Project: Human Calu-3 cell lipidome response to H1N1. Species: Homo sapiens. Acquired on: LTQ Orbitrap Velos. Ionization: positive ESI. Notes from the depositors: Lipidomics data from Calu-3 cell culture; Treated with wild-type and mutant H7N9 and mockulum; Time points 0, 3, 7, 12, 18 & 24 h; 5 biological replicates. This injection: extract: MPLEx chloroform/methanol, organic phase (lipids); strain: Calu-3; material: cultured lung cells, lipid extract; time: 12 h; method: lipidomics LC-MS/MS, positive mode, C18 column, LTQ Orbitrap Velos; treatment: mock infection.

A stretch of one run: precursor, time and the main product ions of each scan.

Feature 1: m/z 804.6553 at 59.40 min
(120.9660,3)
(124.9996,3)
(164.0079,5)
(184.0730,100)
(185.0766,16)
(186.0776,6)
(322.3465,3)
(385.2732,17)
(420.3220,4)
(641.5875,2)
(663.5632,3)
(761.5425,5)

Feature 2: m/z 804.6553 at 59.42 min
(184.0865,8)
(385.2849,38)
(418.5096,8)
(420.2946,100)
(421.0430,5)
(492.2651,3)
(605.5355,3)
(619.7297,8)
(621.4797,7)
(641.6337,10)
(649.7627,3)
(663.8643,10)
(672.4453,3)
(680.7974,7)
(681.6443,15)
(706.6420,7)
(761.6218,32)
(786.6927,31)

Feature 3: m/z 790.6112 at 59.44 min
(124.9999,2)
(184.0729,100)
(185.0765,33)
(186.0773,22)
(187.0813,2)

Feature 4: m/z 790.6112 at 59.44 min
(184.0407,59)
(185.0282,20)
(186.0989,41)
(187.1102,31)
(221.1320,24)
(520.3538,37)
(605.6307,19)
(623.6698,23)
(629.8453,56)
(650.8668,19)
(651.5220,58)
(693.5050,100)
(695.4471,27)
(731.6276,32)
(732.5192,30)
(745.8192,52)
(749.8263,27)
(774.6357,21)

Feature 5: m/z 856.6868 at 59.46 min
(184.0283,100)
(377.2988,9)
(382.1051,10)
(450.3918,11)
(471.3086,10)
(476.2156,9)
(478.5609,8)
(490.4893,7)
(527.2025,12)
(551.5554,8)
(563.5963,16)
(586.3296,8)
(616.4862,10)
(767.7318,7)
(775.1080,16)
(797.5472,31)
(838.7769,38)
(839.8029,10)

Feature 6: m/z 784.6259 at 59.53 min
(184.0032,97)
(184.9176,4)
(488.3265,7)
(503.2585,12)
(516.4653,9)
(520.3116,6)
(590.6849,5)
(601.6671,12)
(603.6827,13)
(604.7063,17)
(620.6896,7)
(622.5635,7)
(661.1372,5)
(676.7061,4)
(724.7095,6)
(725.6265,100)
(757.5551,7)
(775.5370,14)

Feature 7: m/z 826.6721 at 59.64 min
(184.0201,100)
(185.0480,25)
(186.1081,4)
(494.9332,2)
(616.6259,2)
(641.8875,6)
(643.6325,13)
(686.7812,2)
(766.8988,4)
(767.6196,54)
(783.6686,16)
(808.6716,7)

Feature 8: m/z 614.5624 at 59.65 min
(211.0919,6)
(264.2347,71)
(265.2412,100)
(266.3033,91)
(313.2744,18)
(314.2980,26)
(315.3365,25)
(339.2329,12)
(340.3622,28)
(341.2888,12)
(355.1590,6)
(356.1520,6)
(357.0828,9)
(358.9877,10)
(415.3566,22)
(579.5747,64)
(596.5697,27)
(597.5893,99)

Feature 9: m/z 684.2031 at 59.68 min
(149.0447,31)
(167.0552,8)
(221.0842,37)
(223.0635,6)
(225.0425,30)
(239.0947,18)
(266.9991,3)
(281.0508,13)
(285.0094,23)
(299.0613,17)
(324.9858,3)
(341.0175,58)
(355.0698,56)
(359.0280,100)
(400.9840,12)
(418.9948,7)
(429.0882,27)
(475.0031,5)

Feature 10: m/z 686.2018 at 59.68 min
(149.0446,67)
(221.0840,57)
(225.0426,45)
(239.0945,25)
(285.0092,27)
(287.0063,16)
(299.0609,18)
(341.0171,58)
(342.0179,31)
(343.0153,55)
(355.0694,57)
(356.0698,30)
(357.0673,59)
(359.0279,93)
(360.0280,50)
(361.0256,100)
(429.0877,22)
(431.0855,49)

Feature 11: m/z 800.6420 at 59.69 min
(184.1088,100)
(184.9752,19)
(186.0515,9)
(462.3234,5)
(488.0450,6)
(512.3698,3)
(658.4867,2)
(741.6444,8)
(757.6316,3)
(782.7817,5)

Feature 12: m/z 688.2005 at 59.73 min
(149.0446,51)
(221.0841,38)
(223.0800,31)
(225.0426,29)
(227.0390,25)
(341.0172,25)
(343.0150,68)
(344.0148,28)
(345.0144,23)
(357.0678,59)
(358.0677,25)
(359.0316,34)
(360.0279,41)
(361.0258,100)
(362.0261,45)
(363.0237,48)
(431.0864,38)
(433.0839,27)

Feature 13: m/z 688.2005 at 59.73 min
(290.1287,19)
(293.2953,12)
(294.2527,18)
(297.3014,22)
(349.3896,9)
(357.0228,28)
(431.7886,75)
(433.1181,15)
(615.0327,12)
(669.6514,100)
(671.0782,55)

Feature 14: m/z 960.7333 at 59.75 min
(600.7870,5)
(618.7562,11)
(636.8114,10)
(661.4808,2)
(758.8331,2)
(763.6885,3)
(818.5802,4)
(820.8844,2)
(836.9460,2)
(837.6462,8)
(899.6721,4)
(900.6399,2)
(902.7419,5)
(925.9517,4)
(942.2745,8)
(942.9395,100)
(943.9580,5)
(947.2341,3)

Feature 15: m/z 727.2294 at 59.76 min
(363.4103,22)
(364.3569,100)
(365.4044,34)
(390.4041,9)
(392.3412,9)
(468.4142,11)
(490.8022,13)
(538.6732,19)
(553.5958,9)
(586.7501,24)
(667.4741,8)
(668.7065,36)
(670.5125,8)
(671.7074,10)
(683.5743,21)
(684.6127,74)
(709.7317,37)
(719.4225,11)

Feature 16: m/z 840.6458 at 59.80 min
(183.9798,100)
(504.4298,5)
(543.3265,2)
(781.7666,4)

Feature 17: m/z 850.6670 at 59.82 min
(183.9637,100)
(269.1828,2)
(508.5575,11)
(536.8651,4)
(569.6283,5)
(595.2869,7)
(605.5487,2)
(667.5251,41)
(668.2117,7)
(727.4891,5)
(752.6766,10)
(788.1989,4)
(791.5588,60)
(827.4004,3)
(831.9303,4)
(832.5979,4)
(836.4858,3)

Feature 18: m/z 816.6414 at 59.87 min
(125.0000,3)
(184.0729,100)
(185.0765,24)
(186.0774,11)

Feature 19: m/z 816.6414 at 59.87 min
(184.0291,100)
(185.0725,32)
(186.0545,10)
(631.5880,11)
(676.0114,2)
(693.4883,3)
(718.7361,4)
(757.6201,12)
(773.6979,4)
(798.8933,10)
(807.4773,3)

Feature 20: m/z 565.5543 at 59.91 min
(137.1077,6)
(141.1315,7)
(169.0316,11)
(183.0592,4)
(197.1666,9)
(225.2823,2)
(283.0245,5)
(309.1926,68)
(336.3929,7)
(343.0999,3)
(397.4879,10)
(473.5672,10)
(477.0271,15)
(491.1494,9)
(509.3140,4)
(546.0179,4)
(547.4033,7)
(565.5494,100)

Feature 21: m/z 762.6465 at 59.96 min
(165.8254,2)
(184.0192,100)
(185.0564,18)
(186.0701,8)
(294.2813,2)
(322.3964,5)
(483.4217,2)
(616.8290,13)
(638.7303,16)

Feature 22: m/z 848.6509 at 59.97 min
(184.0439,100)
(353.1923,3)
(453.2534,2)
(526.4543,8)
(563.5049,3)
(642.4686,3)
(665.6603,15)
(686.8745,4)
(692.5950,2)
(695.1882,6)
(750.9152,14)
(762.5275,4)
(788.7706,10)
(789.7634,62)
(790.4752,9)
(816.5448,3)

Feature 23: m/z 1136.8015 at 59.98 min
(366.3531,11)
(388.9855,12)
(498.2982,31)
(548.4955,10)
(632.8479,23)
(648.8571,21)
(651.0126,8)
(820.3677,9)
(832.7887,7)
(950.7842,5)
(975.8142,19)
(995.9957,17)
(1026.9855,8)
(1035.7120,9)
(1049.8165,7)
(1077.1230,14)
(1119.1052,100)
(1119.9797,11)

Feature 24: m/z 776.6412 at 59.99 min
(124.9998,3)
(184.0731,100)
(185.0768,22)
(186.0775,11)
(652.5999,9)

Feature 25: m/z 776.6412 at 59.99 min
(184.0122,73)
(184.9730,16)
(185.9532,9)
(591.5503,5)
(652.6621,100)
(733.4642,3)

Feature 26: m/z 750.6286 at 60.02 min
(184.0261,100)
(185.0870,24)
(625.7461,3)
(626.6855,7)
(732.7351,4)

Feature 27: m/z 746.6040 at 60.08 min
(184.0090,100)
(478.4147,4)
(605.6790,5)

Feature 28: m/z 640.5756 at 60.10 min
(162.0093,5)
(184.0726,10)
(204.9938,5)
(255.2346,5)
(266.2846,7)
(283.2630,100)
(284.2662,71)
(284.3011,5)
(285.2687,29)
(300.0171,6)
(311.2934,39)
(312.2975,67)
(313.3004,33)
(318.0098,7)
(485.6978,6)
(491.4662,5)
(578.9026,6)
(622.6239,11)

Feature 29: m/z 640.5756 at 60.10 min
(284.2505,83)
(285.3362,14)
(295.2764,14)
(299.1508,29)
(307.3405,15)
(311.3156,100)
(313.2463,76)
(336.3526,31)
(525.7575,19)
(548.6473,19)
(550.8071,16)
(564.4550,20)
(576.7259,18)
(604.4685,27)
(609.3898,18)
(621.6047,16)
(622.8378,94)
(623.6752,40)

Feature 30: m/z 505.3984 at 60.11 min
(98.0872,19)
(108.0444,42)
(301.0730,20)
(323.7844,16)
(341.0975,19)
(369.7289,17)
(375.3968,15)
(430.0125,29)
(431.3414,21)
(446.2723,100)
(465.0826,18)

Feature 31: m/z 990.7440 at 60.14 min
(426.9855,10)
(492.5903,5)
(554.2076,6)
(632.1909,9)
(648.8640,12)
(657.5259,6)
(666.8024,10)
(810.9474,7)
(848.1072,7)
(849.4548,6)
(887.0242,6)
(898.5690,5)
(934.3871,10)
(937.3088,10)
(958.6361,8)
(972.2362,5)
(973.0076,100)
(973.6616,12)

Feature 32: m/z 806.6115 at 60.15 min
(387.3157,44)
(392.2877,20)
(420.3909,48)
(446.3219,100)
(603.6400,43)
(627.0157,18)
(725.6317,21)
(747.5815,99)
(748.4758,48)
(763.7006,59)
(788.7089,37)

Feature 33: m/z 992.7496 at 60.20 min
(330.0198,2)
(389.0806,4)
(595.6561,3)
(650.7514,6)
(731.6149,3)
(798.6348,5)
(809.6729,4)
(810.8026,2)
(812.7889,12)
(830.8123,4)
(933.4360,15)
(934.6011,19)
(956.7380,2)
(972.8047,3)
(974.7372,100)
(975.6049,8)

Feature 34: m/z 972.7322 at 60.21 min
(264.2312,4)
(384.3915,3)
(618.7007,8)
(630.6737,100)
(632.7141,10)
(648.6777,88)
(792.6772,6)
(810.7184,38)

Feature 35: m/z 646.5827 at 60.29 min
(203.2284,17)
(224.1712,5)
(263.3029,6)
(270.2487,6)
(278.2550,9)
(287.2081,45)
(288.3052,45)
(341.3195,32)
(342.3377,36)
(343.1745,6)
(361.2192,7)
(362.3391,7)
(380.2854,5)
(518.5610,6)
(590.6891,6)
(616.5817,9)
(628.6266,100)
(629.6066,8)

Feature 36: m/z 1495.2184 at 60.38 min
(720.6276,4)
(721.6599,5)
(746.6786,13)
(747.6914,13)
(748.6725,100)
(749.6869,17)
(750.7561,4)
(760.7574,3)
(761.7956,4)
(762.7150,17)
(763.7217,3)
(774.6453,5)
(775.7056,5)
(930.8829,2)
(931.7847,8)
(1436.0913,3)
(1437.2764,4)

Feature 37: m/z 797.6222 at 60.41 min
(184.0740,7)
(371.4296,2)
(592.6898,2)
(605.7570,4)
(614.6614,5)
(616.6819,12)
(617.6717,70)
(619.7324,7)
(634.8380,3)
(635.6864,28)
(737.6425,8)
(738.6251,100)
(739.6776,3)

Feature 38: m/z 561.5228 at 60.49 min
(135.0344,20)
(261.8130,5)
(277.2098,30)
(503.5579,5)
(543.4904,11)
(546.5021,14)
(550.8359,10)
(561.5146,100)

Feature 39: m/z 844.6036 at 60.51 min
(184.0475,4)
(203.1565,4)
(507.2989,5)
(537.6924,3)
(549.4178,3)
(558.1907,2)
(576.2942,2)
(659.5901,4)
(703.5465,3)
(721.5972,2)
(732.4363,29)
(746.6771,5)
(785.5931,32)
(787.4415,8)
(788.3977,100)
(801.5969,3)
(826.6589,4)
(837.3270,3)

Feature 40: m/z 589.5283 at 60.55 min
(123.0128,36)
(233.2713,25)
(307.3373,100)
(308.6668,21)
(473.7713,23)
(508.3667,53)
(571.3294,19)
(572.3597,14)

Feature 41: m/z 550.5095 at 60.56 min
(97.1012,3)
(107.0490,10)
(108.0520,2)
(136.0236,3)
(148.8981,2)
(149.0597,6)
(184.0729,100)
(198.0014,2)
(239.0921,3)
(243.2504,3)
(266.1137,2)
(293.1002,2)
(295.0998,2)
(384.9797,3)
(550.5156,4)

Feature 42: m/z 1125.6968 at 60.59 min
(548.5750,2)
(620.8077,2)
(897.8555,3)
(899.5574,25)
(955.7023,86)
(956.4930,2)
(1011.6807,100)
(1067.7809,43)
(1098.7787,3)
(1107.8395,2)

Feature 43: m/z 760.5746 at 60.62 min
(184.0505,100)
(361.1216,4)
(496.4441,3)
(507.3801,2)
(536.4816,3)
(577.4951,3)
(579.3568,6)
(614.1184,3)
(637.7748,4)

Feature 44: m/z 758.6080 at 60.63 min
(184.0917,100)
(365.3923,7)
(393.3004,9)
(418.0961,2)
(420.3704,3)
(494.8727,4)
(504.5811,9)
(506.3523,9)
(518.6042,7)
(548.4082,10)
(589.8445,14)
(612.6990,3)
(617.5662,10)
(634.8809,5)
(635.6091,17)
(662.0697,4)

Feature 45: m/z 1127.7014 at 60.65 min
(446.3802,6)
(458.2903,7)
(501.5221,7)
(765.8082,7)
(900.8196,14)
(901.5638,49)
(955.7035,13)
(956.7577,48)
(957.7275,74)
(1012.6652,66)
(1013.7465,100)
(1021.8883,8)
(1067.8740,9)
(1068.8309,9)
(1069.7627,22)
(1096.0660,10)
(1099.5535,8)
(1120.5095,6)

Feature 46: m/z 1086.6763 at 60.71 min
(388.1324,33)
(437.1080,39)
(447.9344,23)
(498.5357,19)
(768.9117,31)
(808.5034,28)
(837.9569,22)
(952.0438,21)
(971.0499,34)
(1006.6443,35)
(1013.9014,42)
(1022.6699,23)
(1025.5505,22)
(1026.9210,21)
(1030.8695,65)
(1067.8451,18)
(1068.7759,45)
(1069.7257,100)

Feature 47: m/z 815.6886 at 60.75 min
(183.9770,100)
(184.9763,21)
(186.0613,5)
(756.5284,5)
(797.7164,16)

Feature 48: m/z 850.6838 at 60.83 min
(183.9602,53)
(492.4419,2)
(564.6393,2)
(667.6543,5)
(709.7772,100)
(752.7273,2)
(791.7429,14)

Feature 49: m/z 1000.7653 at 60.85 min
(277.8145,24)
(283.1017,29)
(390.1913,34)
(657.6403,50)
(659.2321,46)
(675.7325,75)
(676.8385,100)
(732.4327,30)
(838.8971,25)
(904.9043,33)
(911.2615,25)
(936.4027,26)
(940.8302,72)
(941.7419,42)
(963.9683,32)
(982.0370,77)
(983.2349,86)
(983.8619,31)

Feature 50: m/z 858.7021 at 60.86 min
(184.1056,100)
(284.1057,8)
(492.7625,10)
(493.5621,10)
(519.4972,19)
(547.4404,8)
(565.7307,6)
(580.7882,7)
(594.6859,23)
(603.7341,14)
(674.8008,12)
(717.3812,11)
(760.6448,8)
(799.5918,34)
(801.9854,12)
(803.0026,15)
(813.9083,6)
(840.5854,27)

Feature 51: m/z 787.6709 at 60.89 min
(184.0952,100)
(463.3702,5)
(490.4828,6)
(503.1195,6)
(563.7522,3)
(663.5846,33)
(664.7474,3)
(728.7783,3)
(731.2904,32)
(737.7539,6)
(769.7257,16)

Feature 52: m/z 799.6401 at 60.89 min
(184.1001,100)
(184.9505,30)
(208.0246,6)
(381.9622,7)
(487.5254,6)
(510.6161,5)
(619.8538,5)
(739.7036,14)
(740.7373,100)

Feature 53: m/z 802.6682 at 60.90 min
(183.9881,100)
(185.0769,21)
(186.0574,7)
(617.5487,2)
(661.7280,16)
(759.5348,9)
(784.5519,3)

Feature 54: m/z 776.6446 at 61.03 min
(184.0458,100)
(185.0275,27)
(186.0323,12)
(652.6805,2)

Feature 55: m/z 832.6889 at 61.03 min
(183.9908,21)
(359.3652,4)
(387.4182,8)
(446.4178,66)
(472.4240,7)
(474.4457,100)
(522.5562,4)
(626.5502,4)
(647.6850,4)
(649.4711,3)
(670.9585,5)
(680.5898,4)
(686.1101,4)
(745.5842,5)
(773.7861,18)
(802.7551,5)
(814.8395,38)
(816.1283,3)

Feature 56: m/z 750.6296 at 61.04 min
(184.0237,100)
(184.9715,31)
(185.9866,14)
(626.7484,3)
(627.7040,6)
(653.6687,16)
(669.2681,2)
(707.5717,2)

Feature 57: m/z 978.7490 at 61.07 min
(374.2230,6)
(634.8272,9)
(635.8205,10)
(636.7169,6)
(652.5205,6)
(776.8278,8)
(789.8188,7)
(795.7866,8)
(796.8783,62)
(838.5204,8)
(855.7452,32)
(880.7686,11)
(907.6436,8)
(918.4771,12)
(919.7051,9)
(945.8185,6)
(960.7749,100)
(961.7509,12)

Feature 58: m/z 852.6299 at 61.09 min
(124.9998,3)
(184.0730,100)
(185.0767,19)
(186.0775,7)
(262.0500,3)
(711.6180,4)

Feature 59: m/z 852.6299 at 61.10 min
(184.0443,29)
(185.0771,11)
(262.0836,5)
(645.6310,3)
(669.7985,7)
(673.2540,5)
(709.6978,10)
(710.8191,13)
(711.7040,100)
(793.1267,18)
(793.7675,45)
(834.9016,9)

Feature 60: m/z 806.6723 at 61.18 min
(184.1365,7)
(264.2766,32)
(359.2442,7)
(387.3942,10)
(392.2845,8)
(420.3961,60)
(422.4121,7)
(444.3605,8)
(446.4225,16)
(448.4187,13)
(492.4580,11)
(626.7354,100)
(628.7808,14)
(644.6765,23)
(747.6371,22)
(763.7584,19)
(777.3380,7)
(788.7109,11)
